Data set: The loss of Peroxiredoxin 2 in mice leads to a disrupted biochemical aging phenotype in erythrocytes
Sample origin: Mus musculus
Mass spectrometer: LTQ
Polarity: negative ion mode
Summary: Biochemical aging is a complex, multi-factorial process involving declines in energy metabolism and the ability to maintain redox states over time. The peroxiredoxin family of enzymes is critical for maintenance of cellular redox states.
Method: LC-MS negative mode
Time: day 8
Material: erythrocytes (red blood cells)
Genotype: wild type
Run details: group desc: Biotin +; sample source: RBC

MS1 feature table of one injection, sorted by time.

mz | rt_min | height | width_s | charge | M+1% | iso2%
362.4 | 6.47 | 1.4e3 | 4 | - | - | -
516.6 | 6.47 | 1.4e3 | 2 | - | - | -
333.8 | 6.48 | 2.7e3 | 5 | - | - | -
432.9 | 6.48 | 1.6e3 | 4 | - | - | -
350.3 | 6.49 | 2.9e3 | 5 | - | - | -
475.5 | 6.49 | 1.7e3 | 4 | - | - | -
431.5 | 6.49 | 1.5e3 | 2 | - | - | -
612.2 | 6.50 | 1.5e3 | 4 | - | - | -
379.2 | 6.50 | 1.6e3 | 4 | - | - | -
476.4 | 6.50 | 1.5e3 | 9 | - | - | -
354.6 | 6.50 | 1.5e3 | 6 | - | - | -
246.0 | 6.51 | 3.8e3 | 24 | - | - | -
398.2 | 6.51 | 2.1e3 | 4 | - | - | -
517.7 | 6.51 | 2.0e3 | 4 | - | - | -
268.3 | 6.51 | 1.6e3 | 5 | - | - | -
329.8 | 6.51 | 1.6e3 | 8 | - | - | -
377.9 | 6.51 | 1.6e3 | 3 | - | - | -
418.7 | 6.51 | 1.5e3 | 6 | - | - | -
412.0 | 6.51 | 1.5e3 | 4 | - | - | -
481.0 | 6.51 | 1.5e3 | 3 | - | - | -
417.6 | 6.51 | 1.5e3 | 5 | - | - | -
416.7 | 6.51 | 1.4e3 | 8 | - | - | -
248.2 | 6.52 | 2.2e3 | 4 | - | - | -
460.7 | 6.52 | 2.1e3 | 3 | - | - | -
370.8 | 6.52 | 1.9e3 | 3 | - | - | -
513.9 | 6.52 | 1.4e3 | 2 | - | - | -
394.6 | 6.52 | 1.4e3 | 4 | - | - | -
439.6 | 6.53 | 2.6e3 | 4 | - | - | -
381.1 | 6.53 | 1.8e3 | 3 | - | - | -
498.5 | 6.53 | 1.7e3 | 4 | - | - | -
399.2 | 6.53 | 1.4e3 | 4 | - | - | -
489.5 | 6.53 | 1.3e3 | 5 | - | - | -
496.6 | 6.54 | 1.5e3 | 5 | - | - | -
331.4 | 6.54 | 1.4e3 | 4 | - | - | -
438.7 | 6.54 | 1.4e3 | 7 | - | - | -
546.4 | 6.54 | 1.3e3 | 7 | - | - | -
206.2 | 6.55 | 2.4e3 | 11 | - | - | -
326.0 | 6.55 | 1.5e3 | 4 | - | - | -
404.7 | 6.55 | 1.4e3 | 3 | - | - | -
144.3 | 6.56 | 7.8e3 | 4 | - | - | -
252.5 | 6.56 | 4.7e3 | 4 | - | - | -
321.7 | 6.56 | 1.5e3 | 4 | - | - | -
249.2 | 6.56 | 1.8e3 | 6 | - | - | -
346.4 | 6.56 | 1.6e3 | 7 | - | - | -
322.6 | 6.56 | 1.5e3 | 1 | - | - | -
289.0 | 6.56 | 1.3e3 | 2 | - | - | -
630.8 | 6.57 | 1.3e3 | 5 | 1 | 51 | -
374.2 | 6.58 | 1.4e3 | 5 | - | - | -
396.8 | 6.58 | 1.3e3 | 4 | - | - | -
280.6 | 6.59 | 2.6e3 | 3 | - | - | -
294.7 | 6.59 | 2.4e3 | 5 | - | - | -
380.3 | 6.59 | 1.5e3 | 5 | - | - | -
312.2 | 6.59 | 1.6e3 | 8 | - | - | -
409.7 | 6.59 | 1.5e3 | 2 | - | - | -
478.5 | 6.59 | 1.5e3 | 2 | - | - | -
276.0 | 6.59 | 1.5e3 | 2 | - | - | -
398.9 | 6.60 | 1.4e3 | 3 | - | - | -
372.4 | 6.61 | 2.7e3 | 8 | - | - | -
250.3 | 6.62 | 2.6e3 | 12 | - | - | -
362.9 | 6.62 | 2.5e3 | 5 | - | - | -
315.0 | 6.62 | 1.9e3 | 9 | - | - | -
413.5 | 6.62 | 1.4e3 | 3 | - | - | -
373.8 | 6.63 | 1.5e3 | 14 | - | - | -
414.7 | 6.63 | 1.4e3 | 4 | - | - | -
351.2 | 6.64 | 3.0e3 | 18 | - | - | -
216.2 | 6.64 | 2.4e3 | 2 | - | - | -
332.7 | 6.64 | 2.2e3 | 13 | - | - | -
388.8 | 6.64 | 1.5e3 | 13 | - | - | -
514.5 | 6.64 | 1.6e3 | 4 | - | - | -
274.1 | 6.64 | 1.4e3 | 7 | - | - | -
258.4 | 6.65 | 2.5e3 | 3 | - | - | -
314.3 | 6.68 | 1.5e3 | 8 | - | - | -
316.5 | 6.68 | 4.7e3 | 12 | - | - | -
378.7 | 6.68 | 1.5e3 | 9 | - | - | -
371.1 | 6.71 | 1.4e3 | 3 | - | - | -
372.7 | 6.71 | 3.1e3 | 36 | - | - | -
350.5 | 6.71 | 3.1e3 | 4 | - | - | -
380.3 | 6.71 | 1.5e3 | 5 | - | - | -
409.0 | 6.71 | 1.3e3 | 4 | - | - | -
221.1 | 6.72 | 1.8e3 | 8 | - | - | -
326.6 | 6.72 | 1.5e3 | 6 | - | - | -
330.6 | 6.73 | 1.8e3 | 13 | - | - | -
400.6 | 6.74 | 1.3e3 | 7 | - | - | -
410.8 | 6.75 | 1.4e3 | 4 | - | - | -
106.3 | 6.76 | 1.2e4 | 4 | - | - | -
313.1 | 6.77 | 1.4e3 | 8 | - | - | -
274.4 | 6.77 | 1.4e3 | 8 | - | - | -
287.3 | 6.78 | 1.6e3 | 7 | - | - | -
258.4 | 6.79 | 1.7e3 | 3 | - | - | -
331.2 | 6.79 | 1.5e3 | 10 | - | - | -
261.1 | 6.80 | 1.6e3 | 18 | - | - | -
236.2 | 6.80 | 1.3e3 | 3 | - | - | -
312.3 | 6.80 | 1.3e3 | 10 | - | - | -
333.2 | 6.80 | 1.4e3 | 3 | - | - | -
329.7 | 6.81 | 1.4e3 | 15 | - | - | -
324.9 | 6.83 | 1.5e3 | 6 | - | - | -
477.6 | 6.87 | 1.4e3 | 3 | - | - | -
315.7 | 6.90 | 1.7e3 | 16 | - | - | -
278.6 | 6.90 | 1.6e3 | 8 | - | - | -
245.0 | 6.91 | 2.6e3 | 17 | - | - | -
350.5 | 6.91 | 2.0e3 | 9 | - | - | -
348.5 | 6.91 | 1.5e3 | 4 | - | - | -
363.3 | 6.92 | 2.1e3 | 13 | - | - | -
294.7 | 6.92 | 1.7e3 | 5 | - | - | -
314.9 | 6.92 | 1.4e3 | 5 | - | - | -
328.2 | 6.93 | 1.4e3 | 5 | - | - | -
278.2 | 6.95 | 1.7e3 | 8 | - | - | -
326.8 | 6.95 | 1.4e3 | 5 | - | - | -
408.0 | 6.97 | 1.6e3 | 5 | - | - | -
274.4 | 6.99 | 1.4e3 | 11 | - | - | -
303.2 | 7.00 | 1.4e3 | 10 | - | - | -
268.4 | 7.01 | 1.7e3 | 4 | - | - | -
286.3 | 7.02 | 1.4e3 | 6 | - | - | -
250.6 | 7.03 | 1.4e3 | 4 | - | - | -
298.7 | 7.05 | 1.7e3 | 3 | - | - | -
286.7 | 7.05 | 1.4e3 | 4 | - | - | -
302.3 | 7.06 | 1.3e3 | 3 | - | - | -
258.4 | 7.09 | 1.7e3 | 9 | - | - | -
350.6 | 7.09 | 1.8e3 | 7 | - | - | -
288.1 | 7.12 | 1.3e3 | 10 | - | - | -
329.0 | 7.13 | 2.3e3 | 12 | - | - | -
312.9 | 7.13 | 1.3e3 | 4 | - | - | -
294.9 | 7.14 | 2.0e3 | 6 | - | - | -
363.5 | 7.15 | 2.0e3 | 3 | - | - | -
272.7 | 7.15 | 1.7e3 | 5 | - | - | -
274.0 | 7.15 | 1.4e3 | 5 | - | - | -
244.8 | 7.18 | 2.6e3 | 6 | - | - | -
328.5 | 7.19 | 1.6e3 | 5 | - | - | -
268.6 | 7.20 | 1.4e3 | 8 | - | - | -
311.4 | 7.20 | 1.3e3 | 11 | - | - | -
295.0 | 7.22 | 1.7e3 | 9 | - | - | -
156.3 | 7.28 | 2.9e3 | 11 | - | - | -
271.2 | 7.30 | 1.8e3 | 13 | - | - | -
272.4 | 7.30 | 1.3e3 | 5 | - | - | -
328.9 | 7.32 | 2.3e3 | 11 | - | - | -
244.3 | 7.32 | 2.1e3 | 4 | - | - | -
330.7 | 7.32 | 1.6e3 | 3 | - | - | -
300.3 | 7.35 | 1.5e3 | 3 | - | - | -
328.4 | 7.42 | 1.5e3 | 5 | - | - | -
228.2 | 7.46 | 2.7e3 | 6 | - | - | -
